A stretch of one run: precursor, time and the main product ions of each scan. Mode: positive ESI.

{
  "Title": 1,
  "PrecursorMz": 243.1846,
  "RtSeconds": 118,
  "mz_array": [102.0913, 123.1178, 128.1093, 184.1742],
  "intensity_array": [100, 17, 12, 7]
}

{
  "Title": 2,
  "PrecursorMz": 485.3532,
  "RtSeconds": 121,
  "mz_array": [102.0919, 104.0528, 120.0812, 128.1100, 130.0546, 143.0865, 147.0771, 155.0849, 171.0782, 183.1506, 184.1707, 197.1283, 201.1095, 211.1459, 217.1361, 226.1268, 227.1048, 229.1028, 243.1324, 244.1308, 245.1322, 260.1653, 302.1994, 303.2030, 341.1856, 342.1888, 357.2114, 424.3056, 485.3576],
  "intensity_array": [36, 8, 8, 7, 8, 6, 13, 7, 8, 27, 16, 6, 11, 13, 9, 5, 6, 17, 8, 39, 7, 12, 49, 6, 15, 16, 15, 6, 100]
}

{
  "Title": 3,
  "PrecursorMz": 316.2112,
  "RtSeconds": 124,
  "mz_array": [102.0919, 103.0944, 114.0919, 115.0397, 123.1189, 124.1234, 128.1080, 129.1057, 159.1136, 316.2123],
  "intensity_array": [100, 13, 19, 16, 23, 5, 9, 5, 76, 17]
}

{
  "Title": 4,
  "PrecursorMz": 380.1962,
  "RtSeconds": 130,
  "mz_array": [112.0882, 130.0519, 183.1289, 200.1545, 213.0902, 227.1156, 255.1154, 272.1384, 273.1416, 315.1819, 316.1802, 358.1564, 375.1850, 376.1869],
  "intensity_array": [7, 13, 21, 15, 14, 18, 15, 100, 15, 44, 6, 4, 38, 6]
}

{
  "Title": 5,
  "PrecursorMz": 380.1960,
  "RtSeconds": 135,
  "mz_array": [112.0882, 120.0825, 127.0883, 130.0535, 136.0786, 155.0847, 183.1462, 200.1524, 211.1443, 213.0900, 227.1155, 255.1140, 268.1344, 272.1389, 273.1390, 315.1807, 316.1787, 375.1830, 377.1832],
  "intensity_array": [5, 11, 10, 8, 6, 10, 9, 15, 5, 17, 12, 18, 6, 100, 16, 43, 11, 45, 6]
}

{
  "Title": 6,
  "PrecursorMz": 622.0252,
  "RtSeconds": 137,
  "mz_array": [127.0852, 129.1015, 155.0837, 171.0809, 172.1084, 189.0897, 197.1292, 243.1405, 244.1285, 245.9373, 269.9402, 286.1313, 287.9537, 289.9474, 291.9420, 292.9243, 311.9505, 329.9608, 331.9552, 333.9492, 351.9637, 353.9586, 393.9710, 411.9819, 413.9771, 414.2064, 415.9753, 455.9859, 457.9809, 475.9945, 477.9904, 540.0068, 541.0129, 558.0146, 559.0106, 622.0286],
  "intensity_array": [2, 2, 3, 1, 1, 2, 2, 1, 2, 2, 2, 1, 2, 2, 2, 1, 2, 1, 3, 1, 2, 2, 4, 1, 2, 1, 3, 4, 1, 4, 8, 15, 3, 5, 1, 100]
}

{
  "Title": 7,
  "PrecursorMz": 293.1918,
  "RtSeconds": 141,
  "mz_array": [99.0451, 101.0242, 102.0927, 123.1190, 145.0511, 146.0568, 202.1100, 203.1143, 228.1239],
  "intensity_array": [8, 6, 38, 13, 59, 5, 100, 17, 6]
}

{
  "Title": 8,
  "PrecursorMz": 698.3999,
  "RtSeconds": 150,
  "mz_array": [171.1122, 183.1508, 184.1539, 199.1104, 211.1470, 212.1502, 215.1415, 217.1210, 218.1248, 268.1687, 294.1851, 300.1588, 312.1957, 313.1978, 318.1686, 319.1728, 365.2211, 383.2317, 482.2961, 510.2938, 528.3035, 529.3074],
  "intensity_array": [6, 28, 4, 8, 45, 4, 6, 58, 5, 19, 18, 4, 100, 15, 36, 6, 5, 14, 7, 6, 21, 6]
}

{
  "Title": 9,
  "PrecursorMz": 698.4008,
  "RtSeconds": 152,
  "mz_array": [155.0854, 171.1099, 183.1506, 199.1096, 211.1466, 212.1467, 215.1400, 217.1211, 218.1218, 226.1228, 244.1311, 268.1675, 269.1669, 294.1829, 300.1585, 312.1947, 313.1972, 318.1681, 319.1707, 339.2035, 365.2218, 381.2509, 383.2319, 482.2948, 510.2906, 528.3041, 529.3087],
  "intensity_array": [4, 8, 27, 5, 46, 6, 5, 47, 6, 8, 4, 21, 5, 18, 6, 100, 17, 36, 5, 5, 5, 6, 15, 8, 7, 21, 5]
}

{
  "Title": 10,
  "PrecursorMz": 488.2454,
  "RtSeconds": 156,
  "mz_array": [120.0827, 129.1018, 136.0778, 147.0773, 155.0846, 166.0858, 183.1550, 211.1462, 217.1349, 218.1386, 227.1051, 229.1564, 231.1132, 233.1284, 235.1460, 244.1331, 245.1322, 279.1489, 324.1552, 341.1852, 342.1834],
  "intensity_array": [35, 7, 23, 20, 5, 5, 7, 18, 32, 6, 6, 100, 8, 8, 15, 72, 23, 9, 4, 49, 17]
}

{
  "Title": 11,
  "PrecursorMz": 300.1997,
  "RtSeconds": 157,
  "mz_array": [99.0440, 101.0212, 102.0907, 115.0437, 123.1164, 143.0969, 144.0704, 145.0519, 158.0943, 159.0678, 160.0694, 175.1222, 183.1509, 202.1110, 203.1137, 216.1255, 217.1258, 227.1413, 228.1333, 245.1513, 246.1580, 255.1500, 272.1712],
  "intensity_array": [18, 6, 13, 9, 13, 42, 5, 52, 6, 22, 6, 10, 6, 100, 10, 59, 9, 23, 9, 33, 6, 7, 8]
}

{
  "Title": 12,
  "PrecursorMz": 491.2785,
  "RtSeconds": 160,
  "mz_array": [136.0776, 229.1574, 230.1597, 235.1460, 245.1300, 279.1407],
  "intensity_array": [34, 100, 13, 20, 12, 7]
}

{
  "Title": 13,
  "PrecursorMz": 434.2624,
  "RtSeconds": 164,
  "mz_array": [110.0723, 120.0835, 129.1034, 130.0517, 147.0774, 169.1304, 176.1208, 181.1315, 183.1520, 198.1280, 202.1118, 211.1467, 213.1609, 216.1349, 217.1351, 226.1262, 227.1092, 244.1317, 245.1339, 253.1591, 254.1536, 256.1659, 263.1417, 270.1814, 294.1873, 297.1922, 315.2059, 316.2003, 324.2184, 325.2249, 341.2573, 353.2179, 369.2509, 394.2435, 412.2535, 428.2868],
  "intensity_array": [16, 8, 39, 17, 32, 14, 10, 7, 12, 7, 15, 13, 7, 36, 15, 9, 17, 100, 21, 9, 16, 16, 26, 11, 10, 19, 28, 7, 7, 11, 11, 18, 16, 7, 11, 14]
}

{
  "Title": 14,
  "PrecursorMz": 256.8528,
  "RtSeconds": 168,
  "mz_array": [95.0838, 99.0437, 102.0920, 110.0767, 123.1203, 128.1083, 145.0516, 184.1721, 193.1425, 202.1095, 203.1089, 228.1278],
  "intensity_array": [9, 11, 100, 10, 22, 10, 65, 6, 4, 66, 6, 5]
}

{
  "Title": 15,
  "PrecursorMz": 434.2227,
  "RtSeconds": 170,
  "mz_array": [102.0920, 110.0732, 111.0767, 118.0702, 120.0833, 123.1180, 129.1045, 166.0670, 176.1205, 198.0294, 202.1113, 207.1505, 209.0871, 217.1344, 221.1395, 223.1582, 226.1225, 227.0774, 233.1448, 234.1290, 235.1254, 244.1328, 251.1515, 263.1405, 264.1442, 284.1863, 289.1606, 302.1806, 318.1731, 319.1451, 337.1563, 351.2489, 355.1639, 364.1790, 382.1855, 422.2372],
  "intensity_array": [19, 70, 8, 16, 15, 9, 53, 12, 29, 9, 27, 21, 7, 15, 11, 14, 28, 8, 7, 15, 17, 17, 26, 100, 13, 9, 14, 7, 11, 9, 17, 13, 15, 12, 8, 8]
}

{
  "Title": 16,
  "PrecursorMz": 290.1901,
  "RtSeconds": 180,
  "mz_array": [99.0452, 101.0240, 102.0923, 123.1179, 143.0964, 145.0519, 146.0611, 202.1107, 203.1135, 227.1375, 228.1308, 284.1906],
  "intensity_array": [10, 8, 34, 18, 12, 66, 6, 100, 18, 5, 10, 9]
}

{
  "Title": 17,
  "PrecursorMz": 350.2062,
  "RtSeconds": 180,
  "mz_array": [99.0443, 102.0920, 115.0442, 120.0841, 123.1194, 143.0950, 145.0514, 146.0572, 156.1032, 159.0681, 202.1109, 203.1147, 216.1263, 217.1313, 227.1466, 228.1304, 245.1509, 324.2225],
  "intensity_array": [12, 8, 5, 5, 12, 24, 43, 6, 4, 14, 100, 13, 37, 8, 5, 6, 6, 7]
}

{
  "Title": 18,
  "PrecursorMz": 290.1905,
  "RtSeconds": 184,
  "mz_array": [99.0449, 102.0912, 103.0927, 123.1180, 145.0510, 146.0558, 202.1096, 203.1135, 227.1426, 228.1257, 245.1477, 284.1870],
  "intensity_array": [8, 25, 5, 16, 57, 6, 100, 11, 5, 12, 7, 4]
}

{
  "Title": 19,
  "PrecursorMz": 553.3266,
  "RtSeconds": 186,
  "mz_array": [195.1147, 200.1435, 228.1373, 229.1573, 230.1616, 326.2112, 327.2149],
  "intensity_array": [5, 26, 8, 100, 11, 93, 16]
}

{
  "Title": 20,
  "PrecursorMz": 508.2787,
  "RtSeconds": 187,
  "mz_array": [120.0825, 127.0875, 129.1056, 130.0836, 136.0767, 137.0794, 147.1153, 155.0842, 171.0780, 183.1510, 184.1508, 197.1242, 211.1436, 215.1450, 217.1352, 226.1546, 229.1572, 230.1590, 233.1330, 240.1750, 244.1673, 245.1366, 249.1618, 252.1328, 261.1301, 284.1425, 302.1627, 304.6979, 326.2082, 337.2266, 338.2289, 365.2185, 366.2211, 399.2127, 484.2939],
  "intensity_array": [10, 8, 9, 6, 42, 7, 12, 44, 6, 41, 4, 6, 9, 4, 37, 11, 100, 18, 11, 9, 67, 14, 13, 23, 8, 4, 5, 10, 19, 51, 12, 23, 4, 4, 5]
}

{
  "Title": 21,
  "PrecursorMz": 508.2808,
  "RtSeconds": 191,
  "mz_array": [120.0830, 129.1040, 136.0771, 137.0811, 147.1138, 155.0834, 183.1502, 217.1357, 226.1563, 229.1570, 230.1601, 233.1321, 240.1742, 244.1674, 245.1409, 249.1641, 250.1647, 252.1368, 261.1278, 304.6979, 337.2255, 338.2267, 365.2194, 366.2258],
  "intensity_array": [9, 5, 46, 6, 5, 25, 16, 21, 7, 100, 23, 12, 8, 31, 6, 19, 4, 17, 6, 6, 35, 5, 19, 4]
}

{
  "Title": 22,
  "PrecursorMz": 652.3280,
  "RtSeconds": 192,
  "mz_array": [129.1080, 136.0784, 155.0835, 171.0765, 183.1517, 189.0865, 211.1465, 212.1457, 217.1322, 229.1576, 233.1305, 244.1347, 261.1259, 279.1371, 280.1397, 298.1355, 356.1983, 374.2080, 442.2033, 471.2584, 652.3365],
  "intensity_array": [6, 11, 8, 7, 17, 5, 27, 6, 6, 19, 14, 6, 10, 100, 19, 6, 5, 10, 7, 6, 5]
}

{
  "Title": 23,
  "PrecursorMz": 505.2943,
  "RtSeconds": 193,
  "mz_array": [120.0820, 127.0869, 129.1045, 130.0869, 136.0768, 147.0464, 147.1123, 155.0845, 171.0750, 183.1507, 211.1397, 217.1357, 218.1361, 226.1542, 229.1559, 230.1591, 233.1314, 240.1710, 244.1669, 245.1343, 249.1628, 250.1623, 252.1353, 261.1262, 284.1326, 285.1901, 302.1675, 304.6934, 337.2254, 338.2234, 365.2208, 366.2232, 390.1875, 399.2018, 454.3035, 484.2904],
  "intensity_array": [12, 12, 11, 7, 63, 5, 11, 52, 8, 34, 8, 53, 6, 13, 100, 14, 22, 18, 71, 19, 15, 6, 40, 17, 6, 5, 9, 11, 78, 10, 40, 6, 7, 7, 6, 10]
}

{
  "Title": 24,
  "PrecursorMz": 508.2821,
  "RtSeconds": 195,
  "mz_array": [119.0512, 120.0820, 127.0879, 129.1044, 136.0772, 147.1152, 155.0832, 183.1507, 217.1361, 218.1386, 224.1408, 226.1562, 227.1428, 229.1539, 233.1316, 234.1322, 240.1709, 244.1691, 245.1373, 246.1375, 252.1367, 253.1410, 261.1265, 268.1685, 302.1581, 304.6948, 337.2267, 338.2278, 339.2286, 365.2201, 366.2245, 399.2054, 408.1928, 454.3018, 484.2932],
  "intensity_array": [5, 16, 8, 9, 50, 10, 64, 32, 63, 8, 6, 16, 5, 8, 27, 5, 23, 100, 23, 6, 36, 7, 20, 7, 6, 15, 82, 18, 4, 54, 10, 8, 5, 5, 10]
}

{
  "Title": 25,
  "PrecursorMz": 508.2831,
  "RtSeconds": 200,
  "mz_array": [119.0494, 120.0816, 127.0886, 129.1054, 130.0890, 136.0768, 147.1140, 155.0837, 183.1510, 211.1447, 217.1353, 218.1412, 224.1417, 226.1585, 233.1311, 234.1320, 240.1702, 244.1682, 245.1404, 252.1383, 253.1393, 261.1267, 262.1302, 268.1683, 301.1895, 302.1608, 304.6964, 337.2271, 338.2296, 365.2210, 366.2227, 371.2036, 399.2020, 434.2763, 454.3015, 484.2932],
  "intensity_array": [5, 13, 8, 6, 4, 36, 10, 50, 29, 5, 53, 8, 5, 15, 24, 6, 18, 100, 13, 36, 5, 14, 6, 6, 6, 5, 15, 97, 14, 55, 11, 5, 13, 7, 8, 15]
}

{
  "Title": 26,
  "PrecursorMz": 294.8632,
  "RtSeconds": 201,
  "mz_array": [99.0448, 102.0917, 110.0743, 115.0414, 123.1189, 128.1078, 143.0952, 145.0507, 159.0661, 184.1400, 202.1093, 203.1165, 216.1253, 217.1279, 227.1408, 228.1267, 245.1552, 284.1910],
  "intensity_array": [19, 29, 5, 6, 18, 5, 9, 68, 22, 5, 100, 17, 28, 5, 11, 7, 12, 8]
}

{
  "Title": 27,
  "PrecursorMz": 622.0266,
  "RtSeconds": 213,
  "mz_array": [120.0815, 183.1500, 189.0890, 211.1435, 229.1553, 233.1621, 244.1375, 245.9417, 247.9344, 261.1609, 263.1425, 269.9373, 287.9493, 289.9461, 290.9357, 291.9416, 309.9604, 311.9521, 318.1820, 331.9573, 333.9535, 349.9727, 351.9623, 373.9660, 393.9699, 413.9797, 415.9708, 426.2047, 455.9890, 457.9885, 476.0000, 477.9883, 540.0076, 541.0080, 558.0197, 622.0322],
  "intensity_array": [2, 1, 3, 2, 1, 2, 2, 1, 1, 2, 1, 2, 2, 4, 1, 1, 2, 1, 4, 3, 1, 2, 2, 2, 6, 3, 3, 1, 3, 1, 5, 8, 19, 2, 5, 100]
}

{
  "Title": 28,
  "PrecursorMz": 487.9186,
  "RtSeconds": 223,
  "mz_array": [104.0536, 116.0717, 120.0822, 129.1046, 136.0780, 169.1345, 181.1315, 183.1510, 195.1115, 197.1301, 213.1253, 215.1248, 217.1360, 218.1367, 226.1583, 227.1064, 233.1093, 240.1370, 241.1268, 245.1318, 254.1552, 258.1485, 274.1578, 302.1562, 320.1645, 326.1751, 338.1800, 354.1539, 355.1955, 360.1935, 361.2232, 371.1974, 372.1779, 373.2250, 376.1758, 389.2016],
  "intensity_array": [12, 79, 25, 100, 34, 50, 23, 12, 13, 25, 18, 16, 52, 14, 90, 64, 16, 37, 14, 54, 19, 24, 16, 11, 12, 18, 11, 11, 28, 16, 15, 36, 11, 13, 18, 31]
}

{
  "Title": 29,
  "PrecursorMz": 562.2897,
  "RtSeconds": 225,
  "mz_array": [120.0821, 129.1047, 136.0788, 166.0866, 169.1355, 181.1031, 197.1293, 209.0939, 217.1354, 226.1562, 227.1486, 233.1309, 244.1366, 245.1339, 247.1383, 261.1257, 263.1408, 264.1465, 274.1593, 279.1725, 292.1667, 303.1779, 320.1661, 326.1745, 355.2115, 361.2171, 371.2080, 373.2237, 389.2181, 444.2159, 466.2390, 489.2360, 508.2897, 518.2755, 536.2888, 537.2879],
  "intensity_array": [27, 15, 5, 8, 11, 6, 9, 13, 17, 51, 6, 5, 5, 11, 7, 7, 100, 17, 6, 5, 6, 9, 5, 24, 7, 7, 6, 15, 12, 5, 5, 5, 8, 5, 19, 5]
}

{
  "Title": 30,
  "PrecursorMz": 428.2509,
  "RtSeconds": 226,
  "mz_array": [120.0823, 145.0506, 169.1351, 171.1171, 181.1025, 184.1359, 197.1308, 198.1305, 199.1105, 200.1138, 202.1098, 203.1131, 228.1268, 236.1402, 245.1519, 263.1425, 264.1445, 270.1806, 279.1703, 280.1699, 281.1752, 284.1868, 284.6876, 285.1877, 296.1986, 297.2032, 298.1801, 299.1820, 360.1965, 367.2662, 369.2511, 370.2555, 379.2389, 395.2631, 397.2463, 398.2506],
  "intensity_array": [6, 9, 35, 31, 5, 11, 46, 5, 52, 7, 37, 5, 5, 6, 5, 53, 10, 5, 6, 21, 5, 6, 24, 12, 42, 6, 100, 16, 7, 6, 19, 5, 7, 7, 58, 11]
}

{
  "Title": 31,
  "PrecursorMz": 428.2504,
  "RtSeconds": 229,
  "mz_array": [120.0823, 143.0965, 145.0524, 169.1347, 171.1149, 181.1021, 184.1330, 197.1310, 199.1116, 202.1099, 216.1234, 228.1260, 234.1622, 245.1512, 263.1420, 264.1443, 279.1708, 280.1683, 284.1916, 284.6853, 285.1865, 285.6896, 296.1997, 297.2024, 298.1801, 299.1825, 324.2225, 325.2240, 327.2331, 360.1967, 367.2648, 369.2530, 379.2384, 395.2635, 397.2466, 398.2498],
  "intensity_array": [6, 9, 10, 28, 22, 12, 25, 44, 49, 64, 7, 9, 7, 9, 60, 8, 8, 18, 8, 56, 23, 5, 41, 12, 100, 19, 6, 6, 7, 11, 6, 24, 8, 12, 57, 10]
}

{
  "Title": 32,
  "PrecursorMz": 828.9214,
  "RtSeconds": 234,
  "mz_array": [115.0879, 198.1259, 209.0939, 226.1221, 244.1315, 245.1335, 296.1636, 323.1745, 341.1851, 342.1868, 395.2299, 406.2103, 434.2061, 435.2062, 436.2507, 488.2483, 526.2684, 531.2550, 644.3397, 645.3482, 673.3380],
  "intensity_array": [6, 6, 10, 24, 44, 6, 4, 8, 100, 16, 10, 8, 23, 6, 6, 4, 12, 8, 4, 6, 13]
}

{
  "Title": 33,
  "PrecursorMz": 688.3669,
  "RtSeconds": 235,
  "mz_array": [116.0724, 127.0900, 155.0852, 169.1350, 170.1373, 195.0822, 197.1304, 217.1335, 226.1508, 227.1052, 229.1575, 241.0833, 251.1524, 254.1553, 255.1014, 263.1421, 302.1545, 310.1451, 310.2104, 313.6940, 336.2060, 338.1366, 339.1446, 367.2332, 385.2202, 409.2099, 410.2274, 437.2061, 438.2075, 450.2449, 467.2726, 550.2955, 556.2892, 573.3133, 574.3176, 683.4010],
  "intensity_array": [11, 6, 12, 90, 7, 4, 23, 6, 5, 4, 5, 13, 5, 6, 7, 5, 7, 7, 9, 5, 6, 100, 13, 6, 8, 50, 13, 46, 13, 5, 4, 6, 6, 10, 5, 5]
}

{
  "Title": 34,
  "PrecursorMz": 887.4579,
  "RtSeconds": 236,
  "mz_array": [120.0840, 136.0770, 155.0843, 183.1502, 211.1482, 217.1325, 226.1214, 233.1319, 244.1323, 245.1339, 252.1381, 261.1252, 262.1253, 263.1403, 268.1651, 326.2050, 337.2268, 338.2263, 341.1863, 365.2209, 366.2203, 383.2322, 390.1803, 408.1887, 480.2825, 481.2827, 505.2446, 512.2884, 528.2822, 562.2747, 609.3480, 627.3464, 628.3527, 772.4003, 773.4150, 887.4673],
  "intensity_array": [11, 12, 16, 15, 11, 9, 5, 18, 7, 9, 20, 24, 7, 9, 9, 8, 75, 11, 9, 100, 22, 8, 7, 11, 94, 19, 6, 8, 6, 6, 6, 14, 8, 12, 7, 27]
}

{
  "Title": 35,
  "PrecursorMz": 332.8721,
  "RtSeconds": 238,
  "mz_array": [99.0426, 101.0210, 102.0931, 115.0418, 123.1164, 126.0544, 143.0963, 145.0507, 159.0659, 202.1092, 203.1149, 216.1254, 217.1290, 227.1431, 228.1278, 242.1439, 245.1516, 250.1499, 324.2198],
  "intensity_array": [16, 4, 13, 9, 17, 5, 12, 52, 21, 100, 11, 63, 7, 8, 5, 4, 10, 6, 7]
}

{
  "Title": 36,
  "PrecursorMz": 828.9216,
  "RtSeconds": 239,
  "mz_array": [115.0872, 181.1001, 198.1255, 209.0963, 226.1217, 244.1327, 245.1332, 263.1409, 278.1533, 296.1628, 306.1479, 323.1764, 341.1855, 342.1884, 367.2381, 395.2310, 406.2110, 408.2630, 434.2059, 435.2106, 436.2501, 488.2525, 526.2693, 531.2576, 644.3434, 645.3480, 673.3387, 674.3422],
  "intensity_array": [9, 4, 6, 8, 27, 47, 8, 4, 5, 5, 5, 9, 100, 18, 6, 10, 9, 4, 21, 5, 7, 4, 13, 6, 5, 6, 11, 5]
}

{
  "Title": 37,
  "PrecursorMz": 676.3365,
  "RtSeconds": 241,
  "mz_array": [104.0537, 120.0822, 129.1044, 166.0883, 169.1352, 181.1021, 197.1308, 201.1073, 209.0952, 217.1362, 226.1567, 227.1570, 229.1075, 245.1308, 263.1415, 264.1447, 326.1705, 361.2261, 371.2072, 373.2223, 376.1685, 389.2207, 633.3430],
  "intensity_array": [6, 7, 7, 6, 5, 7, 5, 9, 9, 14, 27, 5, 8, 7, 100, 17, 9, 5, 6, 6, 16, 11, 4]
}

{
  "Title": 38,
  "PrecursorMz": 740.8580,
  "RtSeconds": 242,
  "mz_array": [120.0823, 129.1021, 166.0881, 167.0849, 169.1322, 185.0931, 197.1272, 209.0973, 217.1362, 226.1561, 233.0993, 245.1295, 261.0961, 263.1407, 264.1442, 326.1748, 389.2205, 392.1866, 470.2762, 588.3029, 633.3406, 714.3817, 715.3846],
  "intensity_array": [6, 5, 6, 6, 5, 10, 4, 5, 25, 32, 23, 18, 11, 100, 18, 8, 8, 6, 5, 5, 7, 6, 5]
}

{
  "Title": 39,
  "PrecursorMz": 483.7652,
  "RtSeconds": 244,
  "mz_array": [120.0826, 140.0717, 169.1348, 170.1381, 184.1441, 185.0939, 195.1061, 197.1308, 198.1336, 263.1410, 264.1422, 266.1158, 268.2062, 292.1296, 294.1853, 296.1998, 297.2016, 310.1425, 311.1477, 360.1939, 361.1946, 365.2540, 367.2729, 381.2132, 382.2184, 393.2549, 395.2669, 396.2685, 409.2099, 410.2126, 464.3178],
  "intensity_array": [5, 18, 68, 4, 7, 5, 4, 70, 8, 100, 19, 9, 7, 19, 7, 77, 9, 24, 4, 42, 8, 7, 11, 24, 5, 12, 28, 9, 27, 5, 6]
}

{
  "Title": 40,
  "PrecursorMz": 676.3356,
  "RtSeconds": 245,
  "mz_array": [104.0522, 115.0872, 120.0816, 129.1054, 166.0858, 169.1350, 189.0893, 197.1295, 199.1106, 201.1121, 209.0935, 217.1352, 226.1562, 229.1048, 245.1305, 263.1413, 264.1438, 326.1756, 360.1974, 375.2032, 376.1704, 389.2173, 390.2147, 417.2225, 489.2377, 633.3342],
  "intensity_array": [6, 5, 10, 5, 6, 7, 5, 4, 5, 5, 11, 14, 25, 9, 16, 100, 19, 9, 5, 5, 15, 6, 5, 5, 5, 5]
}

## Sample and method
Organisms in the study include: Xanthomonas retroflexus, Paenibacillus amylolyticus
Instrument: microTOF LC
Run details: medium: 50% tryptic soy agar; time: 24 h; extract: pooled methanol, butanol and ethyl acetate
Title: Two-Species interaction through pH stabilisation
